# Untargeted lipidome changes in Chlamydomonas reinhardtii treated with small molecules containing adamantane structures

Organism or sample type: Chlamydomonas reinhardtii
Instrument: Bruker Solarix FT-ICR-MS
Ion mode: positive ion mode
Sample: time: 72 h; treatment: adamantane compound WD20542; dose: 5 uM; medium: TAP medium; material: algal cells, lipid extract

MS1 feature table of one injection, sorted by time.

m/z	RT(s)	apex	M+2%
645.579	1189	1.9e6	-
1944.902	1191	2.9e6	-
1924.029	1193	2.9e6	-
645.624	1193	2.2e6	-
645.608	1195	2.6e6	-
646.074	1195	2.1e6	-
645.144	1195	1.9e6	-
646.101	1195	2.1e6	-
740.477	1198	3.5e6	-
740.408	1198	2.0e6	-
782.532	1199	2.3e6	-
740.487	1199	3.7e6	-
778.501	1202	6.1e6	-
628.466	1202	1.8e6	-
628.446	1203	4.7e6	-
628.390	1203	2.2e6	-
778.463	1203	4.0e6	-
646.063	1203	2.3e6	-
779.504	1204	3.3e6	-
778.410	1205	3.2e6	19
389.241	1205	2.1e6	-
780.514	1207	2.3e6	-
629.451	1207	1.8e6	-
569.392	1210	2.2e6	-
551.399	1210	6.1e6	-
551.357	1211	3.6e6	14
275.696	1212	2.2e6	-
551.416	1212	2.5e6	-
551.383	1213	5.2e6	14
1154.784	1213	2.1e6	47
646.001	1213	2.1e6	-
569.408	1214	2.4e6	-
1936.499	1216	5.5e6	-
1944.896	1222	3.0e6	-
645.626	1224	2.3e6	-
784.548	1226	2.9e6	-
892.613	1228	2.2e6	-
788.456	1230	2.5e6	-
782.536	1232	5.7e6	-
782.500	1232	4.7e6	-
760.457	1233	5.9e6	-
646.073	1233	1.8e6	-
760.422	1234	4.7e6	-
804.537	1234	3.4e6	-
760.370	1234	3.1e6	-
848.591	1234	3.7e6	-
848.544	1234	2.1e6	-
787.468	1234	1.9e6	-
645.145	1234	1.9e6	-
784.563	1235	3.4e6	-
848.485	1235	2.0e6	-
892.568	1235	1.9e6	-
892.624	1235	1.9e6	-
783.505	1235	1.8e6	-
462.238	1236	8.1e6	-
804.566	1236	4.1e6	-
782.441	1236	1.9e6	-
462.262	1236	3.7e6	-
780.492	1236	2.1e6	-
929.462	1236	1.9e6	-
805.540	1236	1.9e6	-
781.521	1237	4.8e6	-
784.455	1237	3.0e6	-
392.264	1237	2.8e6	-
786.568	1238	5.3e6	-
1928.169	1238	4.4e6	-
1668.946	1238	1.9e6	-
672.502	1238	2.4e6	-
804.582	1239	3.2e6	-
645.155	1239	2.0e6	-
760.514	1240	3.1e6	-
783.541	1240	2.9e6	-
782.549	1240	2.6e6	-
948.542	1240	1.8e6	-
1668.835	1240	2.1e6	-
784.565	1241	4.8e6	-
761.558	1242	2.0e6	-
848.572	1242	2.0e6	-
948.555	1242	2.0e6	-
339.233	1242	1.9e6	-
678.391	1243	8.3e6	-
339.222	1243	3.9e6	-
679.455	1244	4.7e6	-
716.527	1244	4.4e6	-
760.554	1244	3.6e6	-
716.452	1244	2.4e6	-
767.433	1245	2.9e6	-
784.505	1246	2.9e6	-
785.554	1247	7.2e6	-
672.482	1247	3.5e6	-
1940.707	1248	4.5e6	-
672.440	1248	2.1e6	-
1932.301	1248	5.2e6	-
645.604	1248	2.2e6	-
646.064	1248	1.9e6	-
704.448	1249	2.3e6	-
673.486	1250	1.8e6	-
678.476	1250	5.7e6	-
672.515	1250	3.1e6	-
784.536	1250	2.9e6	-
1924.007	1251	2.8e6	-
767.408	1252	4.1e6	-
763.327	1252	4.0e6	-
628.484	1252	2.5e6	-
716.550	1253	3.9e6	-
704.492	1253	3.6e6	-
672.526	1253	3.3e6	-
754.508	1254	3.9e6	-
381.289	1254	2.0e6	-
254.173	1254	3.7e6	-
645.545	1254	3.1e6	-
767.339	1254	2.7e6	-
768.436	1254	2.5e6	-
645.083	1254	2.3e6	-
254.181	1254	2.0e6	-
645.526	1255	2.4e6	-
381.205	1255	1.8e6	-
190.622	1256	5.2e6	-
1835.022	1256	4.6e6	59
190.625	1256	3.8e6	-
804.484	1256	3.0e6	-
308.857	1256	3.0e6	-
308.842	1256	2.8e6	-
929.470	1256	2.7e6	-
628.502	1256	2.5e6	-
1511.789	1256	7.3e6	55
763.299	1256	4.0e6	-
463.786	1256	3.1e6	-
254.503	1256	2.0e6	-
926.329	1257	8.4e6	19
753.968	1257	6.6e6	-
463.329	1257	2.5e6	-
254.164	1257	2.5e6	-
645.509	1257	2.1e6	-
308.850	1257	1.9e6	-
835.383	1258	4.3e6	-
381.773	1258	2.9e6	-
1671.257	1258	2.4e6	-
2044.185	1258	2.3e6	-
2043.696	1258	2.0e6	-
835.517	1258	1.8e6	-
762.274	1258	5.7e6	-
584.431	1258	5.1e6	-
803.397	1258	4.5e6	-
583.360	1258	3.4e6	-
1944.889	1258	2.8e6	-
584.401	1258	2.4e6	-
1961.657	1258	2.3e6	-
835.445	1258	2.0e6	-
2334.882	1259	2.7e6	-
2415.363	1259	1.9e6	-
754.533	1260	7.0e6	12
502.427	1260	5.3e6	-
583.387	1260	4.6e6	-
401.736	1260	3.2e6	-
2334.148	1260	2.6e6	-
753.702	1260	2.0e6	-
2333.909	1260	1.9e6	-
830.423	1260	1.9e6	-
254.195	1260	4.1e6	-
754.051	1260	3.5e6	-
1506.085	1260	2.9e6	-
2333.644	1260	2.0e6	-
763.734	1260	1.8e6	-
254.493	1261	6.6e6	-
2334.385	1261	2.5e6	-
762.246	1262	7.4e6	-
762.217	1262	6.1e6	-
381.308	1262	3.3e6	-
1512.627	1262	2.4e6	-
805.532	1262	1.8e6	-
754.035	1262	3.3e6	-
762.805	1262	2.5e6	-
763.865	1262	2.2e6	-
766.447	1262	2.1e6	-
585.420	1262	1.8e6	-
190.876	1263	6.5e6	-
190.873	1263	5.5e6	-
830.564	1263	4.3e6	-
804.456	1264	6.4e6	-
1510.779	1264	3.7e6	-
502.378	1264	3.1e6	-
831.486	1264	3.0e6	-
765.485	1264	5.5e6	-
804.530	1264	4.8e6	-
1126.684	1264	2.5e6	-
1505.800	1264	2.5e6	-
762.086	1264	2.5e6	-
764.205	1264	1.9e6	-
254.505	1265	8.1e6	-
381.757	1265	7.6e6	-
753.327	1265	7.6e6	-
152.505	1265	7.1e6	-
190.639	1265	6.6e6	-
502.259	1265	5.7e6	-
502.304	1265	5.3e6	-
152.503	1265	4.8e6	-
502.284	1265	4.8e6	-
152.510	1265	3.7e6	-
376.723	1265	3.6e6	-
